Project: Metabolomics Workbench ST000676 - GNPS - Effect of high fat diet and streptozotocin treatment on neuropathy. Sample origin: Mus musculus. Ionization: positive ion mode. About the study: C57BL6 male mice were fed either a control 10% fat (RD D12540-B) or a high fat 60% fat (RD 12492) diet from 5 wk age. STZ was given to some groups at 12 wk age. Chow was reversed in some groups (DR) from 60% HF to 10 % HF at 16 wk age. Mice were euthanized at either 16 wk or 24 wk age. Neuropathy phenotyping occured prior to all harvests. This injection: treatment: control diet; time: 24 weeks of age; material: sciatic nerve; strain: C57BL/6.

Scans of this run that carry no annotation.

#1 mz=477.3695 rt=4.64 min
215.142:10
223.051:16
271.204:19
279.113:27
305.031:17
335.176:53
361.096:40
417.158:100

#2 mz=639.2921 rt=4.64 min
335.175:4
336.180:5
453.122:4
454.126:7
509.184:12
510.187:24
565.247:6
566.250:26
621.308:7
622.311:100

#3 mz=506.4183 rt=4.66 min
88.112:62
321.021:20
377.093:58
433.146:21
433.171:10
471.229:28
489.217:24
489.242:14
489.302:10
506.424:100

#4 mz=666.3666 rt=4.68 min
509.186:12
565.247:11
621.310:100
666.367:91

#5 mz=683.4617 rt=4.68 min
510.187:10
511.190:14
566.251:6
567.253:14
622.314:20
623.317:100
683.464:9

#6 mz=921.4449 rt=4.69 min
301.140:17
643.292:100
921.445:72

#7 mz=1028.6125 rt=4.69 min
565.244:6
621.310:100
638.338:52
1028.614:22

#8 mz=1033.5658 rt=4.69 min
413.266:37
643.291:71
1033.573:100

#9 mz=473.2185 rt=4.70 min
147.018:9
305.033:5
361.098:9
361.195:7
417.159:100
473.220:55

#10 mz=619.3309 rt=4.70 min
559.383:100

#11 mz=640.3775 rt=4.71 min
336.180:5
454.127:5
455.129:6
510.188:16
511.192:23
566.252:9
567.255:27
622.316:11
623.317:100

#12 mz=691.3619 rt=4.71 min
71.061:16
184.072:1
285.247:1
301.146:4
413.266:10
575.521:1
576.502:8
640.793:3
689.150:1
691.365:100

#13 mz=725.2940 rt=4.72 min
624.321:8
643.292:100
684.235:15
725.289:58

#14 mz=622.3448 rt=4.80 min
223.052:18
279.115:16
335.178:14
336.181:19
453.124:18
454.128:29
509.187:43
510.190:100
565.249:16
566.252:83

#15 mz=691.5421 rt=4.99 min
184.072:10
301.141:31
413.266:100
691.537:45

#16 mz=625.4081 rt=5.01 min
105.069:9
205.182:1
411.358:1
519.337:2
565.222:2
625.414:100

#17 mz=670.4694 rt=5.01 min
105.069:3
119.087:5
385.295:7
519.364:17
625.406:20
652.499:3
653.433:11
653.455:9
653.486:5
670.472:100

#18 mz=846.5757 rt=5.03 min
219.170:5
413.272:12
414.267:9
455.309:6
456.317:10
549.479:4
573.475:8
575.508:8
661.610:100

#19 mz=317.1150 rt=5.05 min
88.115:3
196.949:4
210.993:3
214.948:3
256.956:8
256.964:11
264.167:5
282.204:2
282.263:5
317.114:100

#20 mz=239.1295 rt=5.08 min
77.040:19
105.035:38
127.056:25
155.045:32
155.053:14
163.075:100
170.076:17
197.091:39
221.113:14
222.158:54

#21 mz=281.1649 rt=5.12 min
121.026:4
149.023:63
150.026:98
151.028:100
205.085:6
206.091:9
207.091:18
281.163:23

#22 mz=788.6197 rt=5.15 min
184.073:10
262.253:1
599.512:3
603.535:20
708.580:7
728.427:2
770.602:2
771.501:1
788.616:100

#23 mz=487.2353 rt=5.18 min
59.067:4
147.018:7
305.035:6
361.101:6
417.157:100
487.238:72

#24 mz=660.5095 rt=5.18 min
184.072:100
270.318:5
519.432:8
643.406:8
643.438:25
643.477:4
660.510:76

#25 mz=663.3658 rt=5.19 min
59.061:22
59.064:45
149.024:27
184.072:66
184.086:20
185.081:40
384.373:38
525.899:100
548.495:45
607.395:36

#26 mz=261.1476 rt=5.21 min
98.976:100
99.975:25
140.001:34
141.011:24
159.000:15
159.029:33
160.037:26
184.094:12
201.063:12
226.182:26

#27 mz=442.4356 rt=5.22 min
59.063:52
88.114:2
407.392:5
424.395:2
425.321:3
425.378:3
425.398:2
442.436:100

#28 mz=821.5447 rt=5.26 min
219.173:17
350.167:4
512.271:4
566.353:4
568.332:6
748.444:5
786.492:5
786.530:8
804.517:9
821.542:100

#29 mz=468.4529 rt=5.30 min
59.062:25
88.113:7
89.064:6
180.177:6
283.176:56
433.396:20
451.356:22
451.385:10
451.433:17
468.453:100

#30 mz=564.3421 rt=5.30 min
217.151:2
219.173:46
260.160:23
263.131:3
346.175:37
397.391:3
413.312:6
529.399:3
547.387:13
564.347:100
